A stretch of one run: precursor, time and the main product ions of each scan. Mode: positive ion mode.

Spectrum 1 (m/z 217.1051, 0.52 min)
(217.1063,999)
(105.0452,696)
(125.0595,197)
(128.0083,183)
(129.0137,143)
(100.9960,115)
(148.0646,81)
(194.9388,63)
(79.0413,42)
(147.0553,41)
(149.0143,40)
(74.9828,34)
(119.0605,33)
(99.0011,30)
(106.0510,29)
(167.0112,27)
(200.9885,25)
(98.0412,22)

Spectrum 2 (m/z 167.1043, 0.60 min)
(167.1047,999)
(84.9589,789)
(102.9709,221)
(85.0501,148)
(81.0350,145)
(108.0563,130)
(125.0833,108)
(109.0282,102)
(83.0593,82)
(110.0463,81)
(71.9498,52)
(98.9747,37)
(120.9811,33)
(143.9925,29)
(86.0545,27)
(139.0696,23)
(144.9243,22)

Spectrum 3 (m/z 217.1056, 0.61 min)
(217.1054,999)
(105.0460,287)
(100.9978,276)
(128.0071,186)
(194.9454,183)
(148.0644,160)
(129.0139,154)
(125.0601,103)
(119.0624,73)
(102.0052,68)
(74.9811,66)
(176.9275,46)
(149.0114,44)
(84.9571,41)
(180.1454,39)
(147.0522,34)
(100.0023,34)
(131.0015,31)

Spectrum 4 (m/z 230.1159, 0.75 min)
(203.0420,999)
(148.0384,779)
(146.0222,485)
(174.0168,349)
(176.0305,283)
(121.0303,256)
(129.0401,225)
(183.0351,213)
(98.0403,204)
(124.9806,194)
(128.0303,175)
(173.0930,172)
(147.0284,142)
(142.9914,125)
(170.9706,107)
(203.0106,97)
(164.0297,89)
(148.0164,88)

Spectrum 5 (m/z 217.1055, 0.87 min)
(217.1055,999)
(128.0077,227)
(100.9958,216)
(129.0163,150)
(105.0457,149)
(194.9473,95)
(125.0582,91)
(176.9401,85)
(119.0628,85)
(148.0649,79)
(149.0125,56)
(92.0480,53)
(79.0451,50)
(84.9607,50)
(185.0318,40)
(167.0249,38)
(78.0314,37)
(131.0009,32)

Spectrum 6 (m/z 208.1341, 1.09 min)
(109.0651,999)
(95.0488,512)
(91.0562,411)
(119.0599,232)
(105.0440,229)
(107.0484,154)
(110.0673,152)
(174.9863,124)
(79.0536,70)
(81.0695,60)
(94.0023,50)
(79.9428,50)
(85.9532,47)
(144.9595,47)
(173.0008,46)
(84.9581,44)
(111.8892,41)
(162.9791,39)

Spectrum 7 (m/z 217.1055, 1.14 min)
(217.1053,999)
(128.0097,184)
(129.0153,159)
(100.9966,150)
(105.0446,129)
(194.9404,101)
(119.0626,84)
(148.0632,83)
(125.0579,67)
(131.0035,66)
(100.9744,40)
(84.9524,38)
(212.9539,37)
(102.9714,37)
(195.0173,33)
(98.9767,32)
(90.9504,31)
(172.9861,31)

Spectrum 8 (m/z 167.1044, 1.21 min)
(84.9594,999)
(167.1044,853)
(108.0565,287)
(102.9686,217)
(120.9807,121)
(81.0334,100)
(85.0526,89)
(125.0849,69)
(83.0586,51)
(123.0439,46)
(126.9501,46)
(139.0743,46)
(95.0535,45)
(136.9491,41)
(90.9257,40)

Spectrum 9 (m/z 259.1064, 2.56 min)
(259.1081,999)
(165.0303,586)
(199.0139,215)
(169.9600,214)
(184.0011,168)
(202.0129,149)
(156.0244,115)
(91.0426,72)
(169.9985,65)
(170.9691,61)
(220.1255,59)
(174.0328,54)
(155.9910,52)
(142.9487,51)
(149.0153,50)
(140.9739,47)
(139.0264,46)
(113.9861,44)

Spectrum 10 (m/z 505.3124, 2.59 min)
(226.1671,999)
(170.1041,400)
(227.1697,133)
(184.1200,127)
(142.0725,121)
(228.1287,56)
(171.1064,39)
(186.0811,28)

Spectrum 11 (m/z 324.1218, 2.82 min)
(242.0624,999)
(262.0689,788)
(324.1218,558)
(173.0214,284)
(145.0257,228)
(121.0392,207)
(282.0754,196)
(263.0720,95)
(130.0297,89)
(243.0654,88)
(304.1139,76)
(111.0436,68)
(170.1055,55)
(220.1340,48)
(195.0995,38)
(93.0336,30)
(148.1147,20)

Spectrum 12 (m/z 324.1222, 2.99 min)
(242.0617,999)
(262.0680,806)
(324.1212,529)
(173.0213,255)
(121.0394,192)
(145.0259,182)
(282.0759,164)
(243.0657,112)
(263.0699,96)
(130.0311,89)
(304.1151,81)
(111.0451,46)
(93.0344,34)
(192.1414,34)
(160.1126,31)
(220.1379,24)
(174.0292,23)
(148.1117,23)

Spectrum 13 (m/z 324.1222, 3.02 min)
(242.0616,999)
(262.0679,881)
(324.1213,596)
(173.0215,272)
(121.0400,258)
(145.0257,210)
(282.0744,190)
(130.0291,106)
(243.0637,93)
(263.0724,82)
(304.1153,71)
(111.0438,55)
(192.1387,37)
(160.1122,35)
(262.0191,29)
(93.0324,27)
(220.1325,27)
(174.0244,24)

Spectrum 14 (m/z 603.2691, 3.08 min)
(302.1370,999)
(324.1217,368)
(303.1401,113)
(325.1248,48)

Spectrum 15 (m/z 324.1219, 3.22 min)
(242.0620,999)
(262.0683,818)
(324.1219,760)
(173.0214,253)
(121.0400,211)
(282.0747,197)
(145.0260,189)
(130.0292,149)
(243.0651,101)
(147.0553,99)
(161.1331,96)
(263.0712,94)
(111.0443,67)
(304.1152,54)
(146.1093,45)
(131.0841,29)
(174.0257,22)

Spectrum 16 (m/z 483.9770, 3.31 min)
(452.9362,999)
(285.9208,948)
(177.0093,278)
(283.9230,230)
(194.0008,223)
(453.9399,137)
(130.0056,113)
(205.0043,103)
(179.0065,94)
(454.9337,75)
(195.9982,73)
(195.0182,72)
(286.9238,68)
(303.9314,58)
(287.9180,56)
(284.9256,47)
(138.0109,40)
(132.0029,39)

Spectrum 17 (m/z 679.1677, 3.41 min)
(309.9989,999)
(308.0017,167)
(267.9516,156)
(378.0367,155)
(311.9963,123)
(309.0045,106)
(311.0020,92)
(70.0283,68)
(224.9452,59)
(265.9544,35)
(196.9145,34)
(282.0043,32)
(85.0882,28)
(70.0647,25)
(269.9482,22)
(377.0432,22)
(376.0394,21)

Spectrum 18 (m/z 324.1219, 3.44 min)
(242.0623,999)
(262.0684,856)
(324.1216,464)
(173.0211,282)
(121.0399,255)
(145.0264,213)
(282.0740,194)
(243.0652,120)
(130.0296,106)
(263.0711,90)
(111.0444,87)
(304.1152,61)
(148.1115,47)
(91.0544,36)
(121.0889,23)

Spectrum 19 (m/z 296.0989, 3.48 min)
(199.0706,999)
(143.0079,346)
(128.9915,285)
(133.0658,273)
(141.0035,255)
(131.0074,233)
(100.9969,184)
(157.0240,166)
(296.0979,99)
(200.0741,77)
(105.0698,71)
(227.0656,69)
(105.0447,40)
(115.0122,35)
(198.0761,29)
(70.0766,28)
(142.0096,25)
(103.0546,22)

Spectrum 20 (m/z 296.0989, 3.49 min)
(199.0705,999)
(143.0075,333)
(133.0663,281)
(128.9922,262)
(141.0032,252)
(131.0073,225)
(100.9968,204)
(157.0238,150)
(296.0988,95)
(105.0701,78)
(200.0734,76)
(227.0648,74)
(115.0123,50)
(105.0450,45)
(79.0527,28)
(198.0770,24)
(142.0108,23)
(144.0113,23)

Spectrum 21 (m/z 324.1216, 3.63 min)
(242.0620,999)
(262.0684,840)
(173.0215,274)
(121.0396,224)
(145.0262,196)
(282.0749,191)
(243.0654,114)
(130.0292,106)
(263.0719,87)
(148.1124,73)
(111.0443,67)
(304.1155,64)
(91.0542,53)
(121.0886,40)
(324.1229,29)

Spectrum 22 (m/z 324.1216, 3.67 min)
(242.0620,999)
(262.0685,940)
(173.0215,281)
(121.0399,201)
(282.0746,199)
(145.0261,194)
(243.0654,106)
(130.0296,96)
(263.0718,92)
(148.1124,84)
(91.0544,75)
(111.0443,69)
(304.1155,63)
(121.0888,45)
(324.1216,34)
(174.0251,21)
(283.0785,21)

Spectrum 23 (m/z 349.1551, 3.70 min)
(349.1566,999)
(260.1053,527)
(228.0878,401)
(179.9861,212)
(197.0693,184)
(331.0106,121)
(140.0476,101)
(229.0942,57)
(261.1092,56)
(198.0538,38)
(123.9951,35)
(213.0640,28)
(181.9844,18)
(180.9882,15)
(144.0550,13)

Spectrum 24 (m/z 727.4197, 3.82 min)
(375.2065,999)
(225.1373,320)
(376.2097,172)
(319.1434,169)
(203.1556,96)
(72.0804,51)
(173.0578,38)
(226.1403,37)
(243.1479,28)
(320.1455,27)
(154.0634,23)

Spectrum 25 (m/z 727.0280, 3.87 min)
(457.0676,999)
(664.0370,978)
(727.0326,753)
(680.0316,646)
(459.0658,612)
(458.0714,480)
(665.0402,216)
(423.0100,205)
(633.0323,195)
(663.0438,183)
(681.0341,167)
(666.0337,162)
(460.0695,154)
(160.9738,150)
(634.0371,122)
(679.0371,118)
(425.0065,110)
(682.0300,107)

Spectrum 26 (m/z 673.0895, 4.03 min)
(310.0024,999)
(308.0050,652)
(309.0082,224)
(311.0057,113)
(199.0164,105)
(312.0000,66)
(201.0132,49)
(105.0340,44)
(198.9776,29)
(272.0282,26)
(196.9796,20)

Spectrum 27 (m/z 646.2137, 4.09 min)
(308.0049,999)
(310.0020,305)
(309.0081,123)

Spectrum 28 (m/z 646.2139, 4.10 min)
(308.0051,999)
(310.0022,337)
(309.0083,126)
(272.0280,31)
(196.9798,28)

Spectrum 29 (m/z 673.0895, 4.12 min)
(334.1692,999)
(310.0020,730)
(308.0047,471)
(336.1667,248)
(335.1723,230)
(309.0079,164)
(145.0532,128)
(147.1173,86)
(311.0051,81)
(199.0160,74)
(177.0913,65)
(311.9992,51)
(105.0338,40)
(147.0499,34)
(201.0131,33)
(198.9774,30)
(272.0281,29)
(337.1699,26)

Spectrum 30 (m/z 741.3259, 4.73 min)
(349.1997,999)
(348.1923,195)
(350.2036,132)
(347.1843,50)
(187.0743,39)
(319.1530,25)

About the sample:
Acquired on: maXis
Method: LC-MS/MS, qTOF maXis II HD
Run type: standard
Material: pesticide standard mix 4
Data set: Pesticide standards on the qTOF Maxis II HD in positive and negative ionisation mode. Collected for the EU project 3D-Plant2Cells
Tags: Standards, Pesticides
